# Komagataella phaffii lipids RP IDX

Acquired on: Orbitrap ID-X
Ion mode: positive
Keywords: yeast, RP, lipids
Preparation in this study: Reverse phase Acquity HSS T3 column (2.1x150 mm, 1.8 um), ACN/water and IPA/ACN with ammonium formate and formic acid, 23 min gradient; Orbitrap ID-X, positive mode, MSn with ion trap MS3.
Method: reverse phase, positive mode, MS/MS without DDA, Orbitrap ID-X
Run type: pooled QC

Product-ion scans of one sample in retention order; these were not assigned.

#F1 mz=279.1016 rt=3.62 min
strong (>30%): 80.948 167.086 195.080 223.076
medium (5-30%): 102.085 117.056 140.151 147.096 222.750
weak (<5%): 202.078

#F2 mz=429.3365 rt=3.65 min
strong (>30%): 80.948 84.022 164.185 241.243 287.715 325.330
medium (5-30%): 202.078

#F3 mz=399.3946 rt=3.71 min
strong (>30%): 80.948 173.434 254.383 266.478 271.983
medium (5-30%): 202.078

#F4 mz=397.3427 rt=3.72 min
strong (>30%): 80.948 125.140 147.099 147.112 189.980 241.990
medium (5-30%): 202.078

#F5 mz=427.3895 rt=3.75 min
strong (>30%): 324.328
medium (5-30%): 74.096 80.948 100.894 124.126 129.055 269.211 427.393
weak (<5%): 202.078

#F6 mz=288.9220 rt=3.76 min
strong (>30%): 90.976 171.138 220.934
medium (5-30%): 59.024 194.080 220.833
weak (<5%): 202.078

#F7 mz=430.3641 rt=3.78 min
strong (>30%): 430.366
medium (5-30%): 130.034 172.792 173.133 209.176 238.184 243.231 314.371
weak (<5%): 202.078

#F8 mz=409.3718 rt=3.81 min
strong (>30%): 221.175 222.179 251.182 392.347
medium (5-30%): 81.018 195.123 250.178 266.173 267.177 363.307 391.344 407.297
weak (<5%): 133.086 196.127

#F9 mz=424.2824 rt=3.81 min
strong (>30%): 237.149
medium (5-30%): 96.992 222.126 237.176 239.150 266.152 288.924 422.268 424.283
weak (<5%): 143.066 177.031 202.078 407.342

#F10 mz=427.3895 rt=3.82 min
strong (>30%): 97.907 106.955 117.877 129.054 181.892 239.148 269.212 324.325 427.392
medium (5-30%): 202.078

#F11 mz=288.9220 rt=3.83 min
strong (>30%): 90.976 171.138 220.934
medium (5-30%): 58.913 96.992 112.001
weak (<5%): 202.078

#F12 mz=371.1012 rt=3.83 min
strong (>30%): 355.071
medium (5-30%): 90.092 178.117 285.011 371.101
weak (<5%): 202.078

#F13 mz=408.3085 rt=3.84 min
strong (>30%): 221.175 250.178 391.342
medium (5-30%): 81.018 195.123 220.167 266.173 362.303 406.293
weak (<5%): 133.086 177.113 206.152 222.183 248.162

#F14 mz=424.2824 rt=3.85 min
strong (>30%): 237.149
medium (5-30%): 96.992 222.125 239.148 266.152 422.268 424.284
weak (<5%): 147.098 149.182 202.078 288.922 407.340

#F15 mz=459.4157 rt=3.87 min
strong (>30%): 74.096 75.099
medium (5-30%): 173.438
weak (<5%): 80.550

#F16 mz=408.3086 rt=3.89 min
strong (>30%): 221.175 250.178 391.342
medium (5-30%): 81.018 195.123 206.152 220.167 222.183 266.173 362.303 406.293
weak (<5%): 94.026 133.086 248.162

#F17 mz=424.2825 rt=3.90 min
strong (>30%): 237.149
medium (5-30%): 96.992 222.125 237.176 266.152 422.267 424.283
weak (<5%): 132.852 209.780 239.148 265.145 288.922 377.413 407.337

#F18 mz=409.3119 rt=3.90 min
strong (>30%): 221.175 222.178 250.178 251.181 391.342 392.346
medium (5-30%): 81.018 195.122 206.151 207.156 266.173 267.177 363.307 407.297

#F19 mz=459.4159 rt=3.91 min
strong (>30%): 74.096 75.099
weak (<5%): 147.101 153.036 202.078 356.292

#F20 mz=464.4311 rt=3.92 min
strong (>30%): 74.096
medium (5-30%): 175.038 302.268
weak (<5%): 202.078

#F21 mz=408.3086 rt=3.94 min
strong (>30%): 221.175 250.178 391.342
medium (5-30%): 81.018 195.123 206.152 220.167 222.183 266.173 362.303 406.292
weak (<5%): 94.026 248.162 249.169

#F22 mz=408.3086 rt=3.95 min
strong (>30%): 81.018 221.175 222.178 250.178 251.181 392.346
medium (5-30%): 89.060 147.114 195.123 220.168 266.172 267.177 363.308 391.344

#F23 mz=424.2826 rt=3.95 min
strong (>30%): 237.149
medium (5-30%): 80.948 96.992 222.126 239.149 266.152 288.921 407.335 422.266 424.281
weak (<5%): 78.960 107.893 202.078

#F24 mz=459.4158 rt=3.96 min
strong (>30%): 74.096 75.100
medium (5-30%): 76.066 147.104 241.912
weak (<5%): 202.078

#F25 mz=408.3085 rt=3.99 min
strong (>30%): 221.175 250.178 391.343
medium (5-30%): 81.018 195.123 206.151 220.167 266.173 362.304 406.293
weak (<5%): 222.183 248.163 249.205 278.210

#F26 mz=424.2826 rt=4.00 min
strong (>30%): 237.149
medium (5-30%): 77.897 96.992 146.038 147.119 239.150 266.152 288.923 304.051 407.340 422.271
weak (<5%): 202.078

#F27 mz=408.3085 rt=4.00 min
strong (>30%): 81.018 221.175 222.179 250.178 251.181 392.346
medium (5-30%): 84.013 112.012 159.087 266.173 267.176 363.308 391.346 395.726

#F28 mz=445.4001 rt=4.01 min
strong (>30%): 173.427 173.444
medium (5-30%): 89.396 91.292 125.871 132.568 133.477 150.481 167.627 202.078 220.519 373.578

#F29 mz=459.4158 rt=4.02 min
strong (>30%): 74.096
medium (5-30%): 75.100 308.751 335.950 429.812
weak (<5%): 202.078

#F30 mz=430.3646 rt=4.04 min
strong (>30%): 77.032 80.947 84.082 306.858 409.090
medium (5-30%): 202.078
weak (<5%): 202.058
